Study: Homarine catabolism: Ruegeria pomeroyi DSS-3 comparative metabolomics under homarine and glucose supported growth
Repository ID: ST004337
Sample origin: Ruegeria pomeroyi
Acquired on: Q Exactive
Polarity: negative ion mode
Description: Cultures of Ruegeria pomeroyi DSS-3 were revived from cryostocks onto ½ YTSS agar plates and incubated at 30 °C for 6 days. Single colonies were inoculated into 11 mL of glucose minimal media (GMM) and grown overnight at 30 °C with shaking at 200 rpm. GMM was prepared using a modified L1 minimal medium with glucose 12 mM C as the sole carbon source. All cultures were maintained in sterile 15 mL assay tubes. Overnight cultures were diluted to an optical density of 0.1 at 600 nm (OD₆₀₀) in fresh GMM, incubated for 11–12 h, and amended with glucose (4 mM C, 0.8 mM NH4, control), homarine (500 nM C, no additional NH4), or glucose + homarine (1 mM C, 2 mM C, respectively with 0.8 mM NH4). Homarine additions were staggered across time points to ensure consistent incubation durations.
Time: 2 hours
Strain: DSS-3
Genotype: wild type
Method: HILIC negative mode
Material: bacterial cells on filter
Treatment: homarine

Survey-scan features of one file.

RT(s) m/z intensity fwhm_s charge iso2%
294 120.0556 3.7e5 6 - -
295 179.0867 1.3e6 36 - -
296 134.0462 4.1e6 31 1 5
299 65.0132 4.9e5 7 - -
299 82.0398 4.7e5 8 - -
299 92.0242 4.0e5 8 - -
314 95.9789 3.8e5 26 - -
318 103.0389 3.5e6 53 1 -
319 61.9871 2.0e6 9 - -
323 61.9871 1.8e6 7 - -
324 75.0075 1.5e6 227 - -
331 98.9478 4.9e5 8 - -
332 61.9871 1.9e6 7 - -
332 116.9274 4.6e5 9 - -
336 95.9790 4.3e5 30 - -
340 98.9478 4.6e5 7 - -
343 61.9871 1.8e6 7 - -
346 106.0399 3.8e6 7 1 -
346 83.0238 9.4e5 21 - -
346 107.0351 8.5e5 11 - -
346 82.0398 4.8e5 15 - -
346 65.0133 4.5e5 5 - -
346 145.0510 3.6e5 4 - -
346 92.0242 3.6e5 5 - -
348 61.9871 1.7e6 5 - -
351 61.9871 1.8e6 13 - -
357 98.9478 4.1e5 8 - -
359 95.9789 4.0e5 26 - -
361 107.0351 1.6e6 4 - -
361 83.0238 1.3e6 15 - -
361 109.0395 1.2e6 4 1 -
361 121.0509 7.7e5 4 - -
361 82.0398 7.5e5 4 - -
361 66.0085 5.4e5 6 - -
361 145.0510 4.7e5 4 - -
361 68.0130 4.3e5 4 - -
361 111.0188 4.2e5 8 - -
361 163.0616 4.1e5 4 - -
361 92.0242 4.1e5 6 - -
361 136.0506 4.0e5 4 - -
361 133.0509 3.9e5 4 - -
361 134.0349 3.9e5 4 - -
361 148.0507 3.6e5 4 - -
361 120.0556 3.5e5 21 - -
361 122.0348 3.4e5 4 - -
361 131.0353 3.4e5 4 - -
361 110.0348 3.3e5 4 - -
364 139.0582 4.1e5 27 - -
370 98.9478 4.1e5 12 - -
371 61.9871 1.8e6 14 - -
373 111.0188 6.4e5 17 - -
374 80.9639 6.2e5 140 - -
374 243.0621 3.8e5 26 - -
374 95.9789 3.6e5 19 - -
378 61.9954 3.3e6 4 - -
381 116.9274 4.1e5 134 - -
388 61.9871 1.8e6 6 - -
394 98.9478 3.9e5 19 - -
402 61.9871 2.1e6 17 - -
402 95.9790 3.7e5 51 - -
410 61.9871 2.0e6 6 - -
412 121.0508 3.9e5 4 - -
418 61.9871 2.0e6 7 - -
418 83.0239 9.8e5 93 1 -
419 80.9640 5.6e5 27 - -
421 98.9478 3.8e5 10 - -
424 61.9871 2.2e6 7 - -
426 98.9478 3.9e5 123 - -
428 126.9970 5.7e5 8 - -
429 61.9871 2.7e6 12 - -
429 82.0398 3.3e5 13 - -
433 145.0510 3.5e5 16 - -
437 126.9970 1.3e6 20 - -
442 128.0342 1.3e6 19 1 -
456 95.9790 4.4e5 20 - -
457 61.9871 1.8e6 9 - -
463 96.9763 3.4e5 146 - -
464 80.9640 4.3e5 52 - -
465 172.9572 2.1e6 34 - -
465 76.9688 1.1e6 422 - -
465 154.9465 7.7e5 34 - -
465 95.9789 4.4e5 7 - -
470 95.9790 4.6e5 88 - -
472 107.0351 9.6e5 9 - -
472 109.0396 7.6e5 16 - -
472 132.0557 6.7e5 9 - -
472 82.0286 4.2e5 6 - -
472 65.0133 4.0e5 7 - -
474 142.9162 4.7e5 4 - -
478 61.9954 3.8e6 4 - -
478 61.9871 3.0e6 18 - -
484 75.0075 1.3e6 37 - -
486 254.8820 1.2e6 43 - -
487 61.0007 3.2e5 63 - -
488 80.9156 1.7e7 30 - -
488 78.9177 1.5e7 29 - -
488 140.9183 1.8e6 32 - -
488 182.8243 5.3e5 36 - -
488 305.6793 3.5e5 39 - -
489 142.9163 1.8e6 32 - -
490 218.8957 3.9e5 27 - -
493 356.8755 4.7e5 26 - -
493 358.8735 4.0e5 26 - -
495 252.8841 1.1e6 45 - -
495 303.6812 6.6e5 38 - -
495 180.8264 3.1e5 35 - -
504 301.6832 5.3e5 39 - -
506 61.9871 1.2e6 15 - -
507 75.0075 1.0e6 22 - -
508 330.8616 4.2e5 21 1 108
514 61.9871 1.3e6 4 - -
520 80.9640 5.8e5 48 - -
521 61.9871 1.6e6 9 - -
521 172.9572 1.3e6 15 - -
521 154.9465 4.7e5 14 - -
523 83.0239 8.6e5 9 - -
523 107.0351 7.6e5 13 - -
523 80.9640 6.8e5 22 - -
523 109.0396 5.9e5 15 - -
523 145.0511 3.1e5 6 - -
525 153.0387 1.2e6 13 1 -
529 96.9685 5.4e5 6 - -
533 75.0075 8.2e5 8 - -
533 92.9268 4.1e5 8 - -
539 98.9656 6.6e5 10 - -
541 134.8936 5.9e5 21 - -
541 209.9338 3.4e5 62 - -
542 208.9342 3.2e6 61 - -
543 61.9871 1.7e6 23 - -
543 92.9268 8.1e5 10 - -
543 83.0239 5.2e5 6 - -
544 210.9312 1.3e6 61 - -
545 94.9239 6.0e5 20 - -
545 132.0557 5.5e5 17 - -
549 134.8936 5.3e5 56 - -
550 312.9085 4.8e5 48 - -
556 330.9191 6.9e5 60 1 48
563 94.9238 7.6e5 8 - -
564 130.8882 3.1e5 35 - -
570 72.9419 5.0e5 16 - -
572 61.9871 2.2e6 27 - -
576 72.9419 6.0e5 12 - -
576 246.0571 4.5e5 60 - -
576 88.0028 3.2e5 47 - -
577 61.9871 2.5e6 25 - -
577 98.9656 2.5e6 53 - -
577 195.0536 2.0e6 13 1 37
577 128.0343 7.2e5 13 1 -
577 115.0865 4.6e5 12 - -
578 159.0766 5.1e7 12 1 1
578 141.0660 5.9e6 12 1 1
578 132.8668 4.7e5 81 - -
578 217.0357 3.5e5 11 - -
579 160.0741 4.5e5 11 - -
580 106.0399 3.9e6 11 1 -
580 83.0239 9.5e5 19 - -
580 75.0075 6.9e5 5 - -
580 145.0510 6.0e5 11 - -
580 112.9844 5.2e5 71 - -
580 76.9688 4.4e5 19 - -
580 92.0242 3.5e5 12 - -
580 92.9268 1.2e6 54 - -
583 94.9239 8.2e5 24 - -
583 96.9686 6.2e6 52 - -
583 70.9449 7.2e5 24 - -
587 83.0238 5.4e5 4 - -
587 167.0203 4.6e5 13 1 -
588 286.9120 7.3e5 85 - -
588 134.8640 3.5e5 32 - -
590 70.9449 5.0e5 11 - -
594 83.0239 5.1e5 13 - -
597 94.9239 7.0e5 9 - -
599 130.8882 5.4e5 18 - -
599 128.8911 4.8e5 18 1 -
601 160.0607 6.2e6 6 1 -
601 142.0500 1.1e6 6 1 -
601 116.0706 4.2e5 6 - -
601 130.9563 3.3e5 9 - -
601 169.8331 5.7e5 11 - -
602 167.8359 5.2e5 10 - -
602 157.0098 4.5e5 6 1 -
603 171.8307 3.3e5 11 - -
608 96.9763 3.2e5 12 - -
611 107.0351 1.1e6 12 - -
611 132.0557 7.3e5 17 - -
611 109.0396 7.3e5 13 1 -
611 91.0290 5.0e5 13 - -
611 120.0556 3.3e5 5 - -
611 65.0133 3.2e5 4 - -
611 163.0617 3.2e5 4 - -
611 92.0242 3.0e5 12 - -
615 75.0076 6.4e5 47 - -
624 61.9871 1.6e6 28 - -
625 166.0536 5.9e5 64 - -
626 115.0026 4.7e5 15 - -
630 128.0315 1.3e6 11 1 5
632 81.0446 6.5e5 47 - -
632 75.0075 6.4e5 12 - -
633 96.9763 3.6e5 16 - -
650 232.9244 5.7e5 60 - -
651 173.9568 4.0e5 64 - -
652 61.9871 1.6e6 7 - -
652 75.0075 6.7e5 21 - -
657 61.9871 1.6e6 11 - -
659 106.0399 2.1e6 11 - -
659 288.1202 7.2e5 13 1 -
661 121.0284 4.5e5 6 - -
663 142.0500 1.6e6 13 1 -
663 98.0599 3.4e5 11 - -
665 165.0185 1.7e6 12 1 -
665 121.0284 6.6e5 9 - -
665 81.0446 6.0e5 18 1 -
666 80.9640 6.0e5 48 - -
670 167.0430 5.4e5 18 1 -
672 61.9871 1.5e6 8 - -
672 319.0271 1.4e6 14 1 7
672 127.0502 1.3e6 10 1 -
672 313.1131 6.9e5 12 1 -
673 145.0609 1.6e7 12 1 1
673 353.0595 3.2e5 23 - -
675 75.0075 7.2e5 24 - -
676 351.0410 1.6e6 15 - -
683 154.9465 1.4e6 13 - -
683 232.9244 5.2e5 12 - -
684 172.9572 4.0e6 13 - -
686 96.9763 4.7e5 93 - -
687 76.9688 1.3e6 171 - -
687 95.9790 6.5e5 85 - -
689 94.9794 1.2e7 209 - -
690 95.9789 6.3e5 5 - -
691 188.0558 6.1e5 11 1 -
693 61.9871 1.6e6 44 - -
693 306.0766 4.5e5 16 1 -
695 320.0111 7.2e5 25 1 11
697 337.0631 4.1e5 21 - -
700 147.0420 3.6e5 11 - -
701 168.0270 1.2e6 19 - -
701 75.0076 9.1e5 20 - -
701 146.0449 8.5e7 14 1 1
701 128.0343 1.0e7 15 1 -
701 102.0549 9.5e6 14 1 -
701 315.0812 1.8e6 18 1 -
703 81.0446 6.3e5 46 - -
703 315.0689 3.4e5 17 1 -
704 80.9640 6.9e5 72 - -
704 293.0992 4.4e5 12 - -
704 112.9844 3.1e5 136 - -
705 98.9479 3.0e5 163 - -
707 500.2026 1.5e6 10 1 -
707 83.0238 7.4e5 5 - -
708 106.0399 2.7e6 7 1 -
708 107.0352 9.6e5 10 - -
708 109.0396 7.7e5 8 - -
708 145.0511 4.5e5 7 - -
708 91.0290 4.4e5 10 - -
712 353.1493 3.2e6 12 - -
712 95.9790 6.3e5 49 - -
712 352.1460 4.7e5 11 - -
715 81.0446 5.5e5 56 - -
715 75.0075 5.1e5 6 - -
716 343.9949 5.8e5 17 1 -
722 142.0500 3.7e5 11 - -
723 115.0389 1.4e6 10 1 -
723 147.0289 5.3e5 14 - -
724 132.0292 1.9e6 14 1 -
728 61.9871 1.3e6 19 - -
729 154.9465 1.3e6 60 - -
729 173.9568 4.0e5 55 - -
730 232.9244 4.7e5 41 - -
731 172.9572 3.8e6 61 - -
731 174.0400 3.9e5 13 - -
734 274.1046 4.3e5 12 1 -
736 107.0352 1.0e6 5 - -
739 75.0075 5.7e5 40 - -
739 96.9763 4.3e5 92 - -
740 121.0433 4.9e6 10 1 1
740 117.0182 7.4e5 11 - -
743 95.9790 5.0e5 29 - -
747 61.9871 1.2e6 5 - -
747 171.0153 5.5e5 11 - -
750 101.0232 5.1e5 11 - -
751 145.0133 1.7e6 10 1 -
752 61.9871 1.3e6 6 - -
760 90.9701 3.3e5 60 - -
761 133.0132 5.6e5 11 - -
762 61.9871 1.2e6 10 - -
763 353.1493 3.4e6 12 - -
764 80.9640 4.8e5 13 - -
764 352.1460 4.5e5 12 - -
773 165.0185 7.7e5 10 1 -
776 90.9701 3.6e5 11 - -
777 133.0132 3.7e6 12 1 -
780 80.9640 5.0e5 12 - -
784 74.9926 3.2e5 25 - -
790 109.0395 6.6e5 7 - -
791 83.0238 6.9e5 17 - -
794 80.9639 5.1e5 49 - -
800 81.0446 5.2e5 35 - -
801 74.9926 3.5e5 13 - -
805 95.9790 3.5e5 55 - -
808 90.9701 3.9e5 38 - -
809 75.0075 3.9e5 7 - -
812 109.0395 6.4e5 21 - -
812 74.9926 3.2e5 9 - -
813 81.0446 4.6e5 22 - -
816 367.0359 3.4e5 16 - -
817 61.9871 1.1e6 37 - -
820 90.9701 4.3e5 7 - -
821 171.9905 4.8e5 10 - -
821 259.0224 4.4e5 14 1 -
822 109.0395 6.7e5 30 1 -
822 145.0510 3.8e5 20 - -
823 74.9926 3.3e5 34 - -
843 96.9684 3.7e5 28 - -
845 138.9697 3.5e5 10 - -
847 140.9764 5.4e6 10 - -
847 106.0399 3.7e6 7 1 -
847 95.9830 2.7e6 10 - -
847 132.0557 8.9e5 7 - -
847 91.0289 6.3e5 10 - -
847 118.0399 3.9e5 5 - -
847 105.0447 3.9e5 8 - -
847 131.0353 3.8e5 6 - -
847 120.0556 3.1e5 8 - -
848 611.1444 3.5e5 11 - -
849 88.9868 1.1e6 16 - -
849 61.1154 3.8e5 17 - -
851 118.9409 9.0e5 22 - -
852 97.9582 3.2e6 6 - -
852 83.0239 1.5e6 4 - -
852 68.0130 7.7e5 5 - -
852 82.0399 3.2e5 8 - -
853 176.9161 6.3e5 12 - -
854 96.9589 4.1e8 12 1 5
854 194.9269 6.4e7 12 1 9
854 216.9090 1.7e6 14 - -
854 79.9561 1.7e6 11 - -
854 195.9264 1.0e6 12 - -
854 61.9960 8.2e5 33 - -
854 80.9640 7.3e5 47 - -
854 292.8949 6.8e5 7 - -
854 330.8422 4.1e5 10 - -
855 314.8646 7.0e5 10 - -
855 216.8965 4.2e5 11 - -
856 62.9961 5.2e6 888 - -
856 75.0075 8.9e5 30 - -
856 128.0342 4.9e5 17 - -
856 88.0028 4.0e5 22 - -
856 314.8768 3.3e5 11 - -
856 96.7121 3.2e5 13 - -
857 61.9952 7.2e6 37 - -
857 106.0399 5.4e6 8 - -
857 132.0557 1.4e6 9 - -
857 109.0395 9.4e5 7 - -
857 97.9631 6.4e5 12 - -
857 136.9391 5.9e5 17 - -
857 61.0007 5.1e5 28 - -
857 120.0556 5.0e5 7 - -
857 118.0399 4.8e5 8 - -
857 176.9967 4.7e5 3 - -
857 130.0400 4.4e5 3 - -
857 121.0509 3.9e5 14 - -
860 107.0351 2.1e6 8 - -
860 81.0446 7.4e5 59 - -
860 92.0242 4.3e5 14 - -
860 65.0133 3.7e5 12 - -
860 82.0286 3.7e5 14 - -
861 145.0510 9.6e5 9 - -
861 148.0507 5.8e5 9 - -
861 131.0353 5.7e5 7 - -
861 134.0350 4.0e5 6 - -
861 171.0668 3.8e5 7 - -
861 136.0506 3.6e5 20 - -
861 107.0432 3.5e5 10 - -
861 133.0509 3.2e5 6 - -
861 254.8942 3.1e5 20 - -
866 174.9367 1.2e6 12 - -
866 264.9426 3.2e5 5 - -
870 61.9871 1.3e6 45 - -
872 83.0238 6.5e5 7 - -
874 96.9684 4.6e5 126 - -
876 191.0191 3.8e5 18 1 -
883 172.9572 8.1e5 217 - -
884 107.0355 4.4e5 7 1 -
888 107.0351 1.4e6 18 1 -
888 81.0446 4.9e5 6 - -
890 83.0238 9.5e5 16 - -
891 116.9274 5.2e5 11 - -
891 132.0556 5.0e5 5 - -
893 61.9871 8.5e5 8 - -
900 61.9871 1.0e6 31 - -
900 132.0557 5.8e5 8 - -
900 81.0446 4.9e5 6 1 -
906 116.9274 5.9e5 15 - -
907 109.0395 6.3e5 5 - -
908 81.0446 4.9e5 32 - -
913 75.0075 3.8e5 26 - -
914 74.9926 3.7e5 56 - -
919 74.9925 3.5e5 8 - -
922 83.0238 7.5e5 40 - -
